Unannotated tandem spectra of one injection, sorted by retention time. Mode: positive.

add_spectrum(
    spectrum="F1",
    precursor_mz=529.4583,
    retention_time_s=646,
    mz_values=np.array([100.081, 121.082, 123.081, 124.086, 136.103, 163.072, 163.150, 179.033, 183.060, 221.118, 265.213, 375.256, 411.212, 529.459]),
    intensity_values=np.array([10, 8, 18, 8, 11, 7, 8, 8, 8, 8, 7, 9, 8, 100])
)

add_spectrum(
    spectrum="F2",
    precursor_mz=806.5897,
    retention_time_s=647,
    mz_values=np.array([146.981, 184.073, 185.078, 264.265, 361.273, 603.529, 623.499, 625.515, 626.521, 627.539, 747.500, 749.507, 750.520, 751.530]),
    intensity_values=np.array([40, 100, 13, 8, 8, 11, 6, 21, 9, 9, 6, 21, 8, 11])
)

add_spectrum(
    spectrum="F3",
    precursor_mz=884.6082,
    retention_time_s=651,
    mz_values=np.array([123.042, 184.074, 283.016, 305.974, 538.523, 539.513, 556.533, 557.547, 810.614, 880.571, 880.737, 881.743, 882.732, 884.604]),
    intensity_values=np.array([4, 100, 4, 5, 7, 4, 4, 5, 4, 4, 4, 6, 10, 93])
)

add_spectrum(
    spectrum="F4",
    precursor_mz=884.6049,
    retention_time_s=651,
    mz_values=np.array([97.071, 123.116, 166.057, 184.073, 185.075, 188.148, 207.091, 556.532, 557.529, 606.515, 880.706, 881.715, 882.735, 884.603]),
    intensity_values=np.array([2, 2, 2, 38, 6, 2, 3, 3, 5, 2, 4, 8, 8, 100])
)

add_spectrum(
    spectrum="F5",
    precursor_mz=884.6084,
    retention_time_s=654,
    mz_values=np.array([86.096, 184.074, 209.116, 270.254, 283.016, 329.148, 495.281, 627.530, 665.583, 880.692, 881.699, 882.627, 882.737, 884.607]),
    intensity_values=np.array([1, 25, 1, 1, 1, 1, 1, 1, 1, 2, 3, 1, 3, 100])
)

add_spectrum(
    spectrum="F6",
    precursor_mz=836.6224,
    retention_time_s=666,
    mz_values=np.array([107.094, 146.981, 184.074, 185.074, 185.134, 186.079, 203.173, 245.232, 361.271, 362.282, 474.370, 777.591, 833.592, 834.593]),
    intensity_values=np.array([6, 6, 100, 6, 6, 8, 6, 5, 22, 7, 5, 6, 6, 8])
)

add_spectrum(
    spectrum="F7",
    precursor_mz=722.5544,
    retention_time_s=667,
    mz_values=np.array([86.096, 120.965, 184.073, 185.080, 187.122, 279.270, 337.270, 361.279, 364.264, 542.494, 666.493, 681.484, 720.558, 722.552]),
    intensity_values=np.array([3, 2, 100, 5, 2, 3, 3, 5, 2, 8, 4, 2, 5, 60])
)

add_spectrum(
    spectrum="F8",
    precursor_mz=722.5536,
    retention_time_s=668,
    mz_values=np.array([86.097, 146.984, 164.005, 184.074, 185.075, 337.275, 441.242, 542.488, 543.494, 666.479, 667.483, 681.479, 720.578, 722.552]),
    intensity_values=np.array([3, 2, 3, 100, 17, 4, 2, 6, 3, 9, 6, 5, 4, 94])
)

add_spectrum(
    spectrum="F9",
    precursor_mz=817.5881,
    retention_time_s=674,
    mz_values=np.array([146.982, 184.073, 185.073, 207.992, 629.533, 633.523, 634.524, 757.508, 758.516, 759.538, 760.523, 814.635, 815.655, 817.588]),
    intensity_values=np.array([3, 100, 6, 3, 2, 6, 3, 19, 5, 3, 2, 4, 2, 6])
)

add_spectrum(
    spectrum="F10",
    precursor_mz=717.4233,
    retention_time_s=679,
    mz_values=np.array([184.073, 184.107, 255.117, 329.156, 371.200, 421.240, 441.209, 441.234, 447.312, 497.276, 498.276, 499.284, 657.609, 717.421]),
    intensity_values=np.array([100, 5, 4, 5, 5, 5, 5, 5, 6, 57, 21, 6, 5, 22])
)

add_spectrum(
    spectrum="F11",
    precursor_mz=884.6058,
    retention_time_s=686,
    mz_values=np.array([146.981, 184.073, 185.081, 337.212, 338.295, 371.208, 372.202, 375.254, 385.204, 522.522, 627.524, 757.528, 882.724, 884.609]),
    intensity_values=np.array([2, 30, 4, 2, 2, 2, 2, 2, 2, 2, 2, 2, 4, 100])
)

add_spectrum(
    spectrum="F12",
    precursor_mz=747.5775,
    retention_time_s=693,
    mz_values=np.array([164.005, 184.073, 185.078, 267.267, 361.271, 605.551, 606.548, 606.599, 609.532, 707.506, 709.378, 710.382, 711.379, 745.600]),
    intensity_values=np.array([4, 83, 6, 3, 3, 23, 9, 3, 3, 5, 100, 26, 12, 3])
)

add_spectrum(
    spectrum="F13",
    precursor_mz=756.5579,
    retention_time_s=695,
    mz_values=np.array([146.982, 184.073, 337.270, 339.285, 361.273, 362.280, 573.488, 697.503, 698.471, 711.381, 712.382, 713.388, 754.574, 756.561]),
    intensity_values=np.array([14, 100, 7, 6, 8, 10, 11, 5, 6, 13, 25, 11, 6, 7])
)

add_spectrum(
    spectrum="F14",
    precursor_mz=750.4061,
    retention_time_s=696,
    mz_values=np.array([164.013, 184.072, 203.179, 361.272, 362.277, 605.552, 606.553, 611.536, 707.489, 709.379, 709.506, 710.383, 711.378, 712.381]),
    intensity_values=np.array([4, 35, 4, 14, 3, 5, 3, 3, 5, 100, 3, 49, 54, 14])
)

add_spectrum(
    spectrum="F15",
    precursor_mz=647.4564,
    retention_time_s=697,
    mz_values=np.array([95.079, 97.064, 123.041, 262.248, 264.266, 265.270, 282.285, 285.123, 347.171, 348.173, 392.292, 591.402, 645.474, 647.462]),
    intensity_values=np.array([12, 10, 17, 15, 44, 20, 11, 12, 22, 10, 11, 10, 11, 100])
)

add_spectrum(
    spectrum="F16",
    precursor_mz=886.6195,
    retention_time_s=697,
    mz_values=np.array([146.981, 184.074, 195.097, 329.138, 353.112, 381.148, 484.262, 515.245, 627.512, 762.556, 883.727, 884.605, 884.740, 886.617]),
    intensity_values=np.array([3, 27, 4, 2, 2, 3, 2, 3, 3, 3, 3, 60, 4, 100])
)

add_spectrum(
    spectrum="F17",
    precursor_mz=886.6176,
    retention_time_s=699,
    mz_values=np.array([123.039, 184.073, 185.077, 201.169, 223.093, 283.013, 307.145, 363.222, 491.411, 499.250, 545.252, 816.579, 884.603, 886.614]),
    intensity_values=np.array([3, 22, 4, 3, 3, 3, 4, 3, 3, 3, 3, 3, 70, 100])
)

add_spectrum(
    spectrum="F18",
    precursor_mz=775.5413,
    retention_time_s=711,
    mz_values=np.array([137.134, 146.001, 164.009, 184.072, 308.287, 387.294, 533.340, 591.516, 712.539, 731.499, 731.525, 733.496, 772.618, 775.530]),
    intensity_values=np.array([6, 7, 11, 100, 7, 7, 6, 7, 7, 13, 15, 7, 8, 8])
)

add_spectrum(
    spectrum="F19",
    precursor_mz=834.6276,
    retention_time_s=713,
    mz_values=np.array([184.072, 184.178, 207.999, 334.301, 355.249, 361.275, 364.303, 385.266, 387.287, 444.330, 648.536, 748.496, 830.582, 832.602]),
    intensity_values=np.array([100, 10, 8, 8, 7, 26, 11, 11, 14, 8, 8, 9, 9, 8])
)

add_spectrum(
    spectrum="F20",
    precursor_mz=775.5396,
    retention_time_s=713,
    mz_values=np.array([164.009, 184.070, 185.076, 186.081, 329.156, 361.266, 387.280, 392.287, 418.309, 731.491, 772.508, 772.619, 773.615, 775.534]),
    intensity_values=np.array([10, 100, 10, 7, 7, 14, 23, 11, 8, 19, 10, 24, 14, 22])
)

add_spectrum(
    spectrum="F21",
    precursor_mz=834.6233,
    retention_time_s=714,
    mz_values=np.array([184.072, 185.075, 201.162, 208.000, 361.270, 362.275, 363.277, 389.305, 390.314, 474.370, 652.584, 777.539, 831.681, 832.577]),
    intensity_values=np.array([100, 6, 3, 4, 35, 11, 6, 7, 4, 9, 4, 4, 4, 7])
)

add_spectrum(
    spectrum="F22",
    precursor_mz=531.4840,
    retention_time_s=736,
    mz_values=np.array([107.097, 144.092, 165.128, 203.033, 229.065, 255.074, 283.262, 284.269, 323.182, 445.368, 473.317, 529.343, 529.434, 531.483]),
    intensity_values=np.array([12, 7, 8, 7, 12, 8, 9, 14, 8, 7, 10, 11, 8, 100])
)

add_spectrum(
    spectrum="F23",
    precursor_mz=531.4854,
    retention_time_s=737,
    mz_values=np.array([139.111, 154.057, 196.072, 211.132, 221.118, 233.079, 237.110, 255.120, 259.095, 293.168, 297.164, 305.216, 529.372, 531.484]),
    intensity_values=np.array([7, 6, 6, 6, 7, 12, 11, 7, 6, 7, 9, 9, 6, 100])
)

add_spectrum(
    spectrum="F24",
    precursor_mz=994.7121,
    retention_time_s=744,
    mz_values=np.array([184.072, 311.152, 349.298, 351.202, 581.374, 782.566, 804.544, 805.548, 824.602, 832.657, 834.517, 991.581, 992.511, 994.714]),
    intensity_values=np.array([5, 4, 4, 5, 4, 9, 6, 4, 5, 4, 5, 4, 4, 100])
)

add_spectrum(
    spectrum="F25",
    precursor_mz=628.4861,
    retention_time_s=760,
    mz_values=np.array([179.066, 182.091, 249.155, 250.117, 266.283, 269.128, 277.140, 309.129, 310.140, 369.177, 385.263, 560.341, 560.504, 561.503]),
    intensity_values=np.array([10, 11, 9, 8, 8, 11, 9, 7, 9, 7, 7, 8, 100, 45])
)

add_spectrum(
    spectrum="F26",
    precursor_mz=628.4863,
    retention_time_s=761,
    mz_values=np.array([123.039, 147.001, 195.099, 223.090, 237.120, 253.104, 255.113, 265.137, 267.288, 279.138, 323.150, 560.501, 561.502, 562.511]),
    intensity_values=np.array([17, 6, 6, 8, 7, 6, 6, 7, 7, 7, 6, 100, 52, 13])
)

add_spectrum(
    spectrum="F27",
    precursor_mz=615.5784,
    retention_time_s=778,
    mz_values=np.array([137.058, 155.099, 165.088, 172.075, 181.082, 249.129, 255.134, 269.134, 312.258, 397.187, 504.365, 555.375, 613.509, 615.580]),
    intensity_values=np.array([12, 11, 8, 10, 11, 8, 10, 11, 10, 8, 8, 9, 11, 100])
)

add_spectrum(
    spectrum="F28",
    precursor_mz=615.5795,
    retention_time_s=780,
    mz_values=np.array([123.017, 123.042, 181.049, 237.108, 253.102, 255.120, 277.138, 295.153, 309.135, 321.174, 341.162, 613.341, 613.478, 615.576]),
    intensity_values=np.array([7, 12, 7, 9, 9, 15, 8, 11, 9, 10, 7, 8, 7, 100])
)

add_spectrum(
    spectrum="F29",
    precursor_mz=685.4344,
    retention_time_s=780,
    mz_values=np.array([137.056, 184.069, 313.154, 321.212, 323.141, 382.189, 383.158, 383.212, 411.149, 551.328, 553.330, 665.459, 683.376, 685.435]),
    intensity_values=np.array([1, 1, 1, 1, 1, 1, 1, 1, 1, 2, 1, 1, 1, 100])
)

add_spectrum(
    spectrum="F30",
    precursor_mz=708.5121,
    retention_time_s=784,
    mz_values=np.array([123.043, 184.073, 185.075, 439.211, 495.268, 496.270, 551.326, 552.332, 607.392, 608.398, 609.398, 663.451, 664.458, 665.463]),
    intensity_values=np.array([5, 32, 6, 10, 71, 14, 81, 35, 100, 36, 12, 97, 29, 14])
)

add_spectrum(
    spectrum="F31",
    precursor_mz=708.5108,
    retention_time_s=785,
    mz_values=np.array([184.072, 495.265, 496.275, 551.327, 552.331, 553.331, 607.391, 608.391, 609.397, 663.452, 663.588, 664.454, 665.458, 708.505]),
    intensity_values=np.array([10, 67, 27, 71, 36, 10, 100, 55, 13, 95, 4, 39, 13, 4])
)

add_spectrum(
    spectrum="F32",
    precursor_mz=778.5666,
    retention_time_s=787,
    mz_values=np.array([115.085, 164.008, 184.073, 361.272, 387.284, 389.308, 551.326, 599.498, 607.387, 608.400, 663.448, 733.506, 775.546, 776.556]),
    intensity_values=np.array([7, 9, 100, 24, 11, 16, 10, 7, 9, 10, 11, 8, 8, 10])
)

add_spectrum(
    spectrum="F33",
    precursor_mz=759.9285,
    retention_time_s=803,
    mz_values=np.array([168.065, 184.073, 185.073, 204.085, 264.265, 274.091, 292.102, 337.270, 339.288, 366.139, 367.138, 520.508, 521.511, 617.585]),
    intensity_values=np.array([10, 100, 7, 22, 7, 37, 13, 6, 7, 34, 10, 20, 7, 7])
)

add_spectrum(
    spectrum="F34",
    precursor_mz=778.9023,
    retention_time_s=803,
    mz_values=np.array([184.074, 361.272, 387.292, 388.289, 389.305, 392.292, 418.307, 633.354, 633.850, 639.565, 641.582, 695.179, 776.645, 778.912]),
    intensity_values=np.array([100, 88, 38, 32, 36, 28, 34, 96, 56, 32, 21, 25, 34, 27])
)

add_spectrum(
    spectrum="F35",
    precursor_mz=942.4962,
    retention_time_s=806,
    mz_values=np.array([184.070, 204.087, 264.268, 274.087, 366.138, 520.504, 521.513, 569.215, 605.549, 657.230, 658.240, 731.267, 879.040, 938.232]),
    intensity_values=np.array([12, 17, 11, 35, 100, 29, 16, 12, 13, 62, 17, 13, 10, 12])
)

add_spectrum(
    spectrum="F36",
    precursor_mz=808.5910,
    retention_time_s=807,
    mz_values=np.array([104.052, 184.073, 337.272, 361.277, 389.308, 390.300, 418.050, 605.539, 627.520, 628.543, 759.618, 805.224, 806.658, 808.585]),
    intensity_values=np.array([8, 100, 11, 16, 13, 9, 9, 25, 11, 11, 9, 9, 11, 48])
)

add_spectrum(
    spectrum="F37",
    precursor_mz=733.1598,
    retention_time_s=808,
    mz_values=np.array([120.079, 184.072, 337.278, 338.275, 339.288, 340.291, 392.292, 589.549, 590.562, 591.573, 592.572, 605.554, 694.886, 733.154]),
    intensity_values=np.array([11, 100, 9, 10, 98, 26, 31, 20, 11, 41, 18, 11, 11, 16])
)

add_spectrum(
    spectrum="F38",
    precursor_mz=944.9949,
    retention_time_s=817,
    mz_values=np.array([204.083, 216.088, 424.238, 542.312, 618.354, 668.884, 689.446, 737.735, 807.887, 822.633, 863.974, 881.800, 940.476, 941.311]),
    intensity_values=np.array([100, 82, 82, 82, 86, 95, 79, 81, 79, 88, 79, 83, 97, 92])
)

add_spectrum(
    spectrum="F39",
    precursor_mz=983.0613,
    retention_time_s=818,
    mz_values=np.array([133.971, 240.139, 595.830, 659.354, 693.047, 695.807, 770.338, 773.311, 827.895, 922.003, 923.021, 936.820, 959.758, 965.025]),
    intensity_values=np.array([10, 10, 10, 9, 9, 9, 8, 9, 10, 100, 28, 10, 10, 13])
)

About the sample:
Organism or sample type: Homo sapiens
MS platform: maXis
Clinical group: cystic fibrosis
Extract: ethyl acetate and methanol
Material: sputum
Method: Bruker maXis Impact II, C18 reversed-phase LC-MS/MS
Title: Longitudinal CF Sputum Samples
Keywords: Cystic Fibrosis
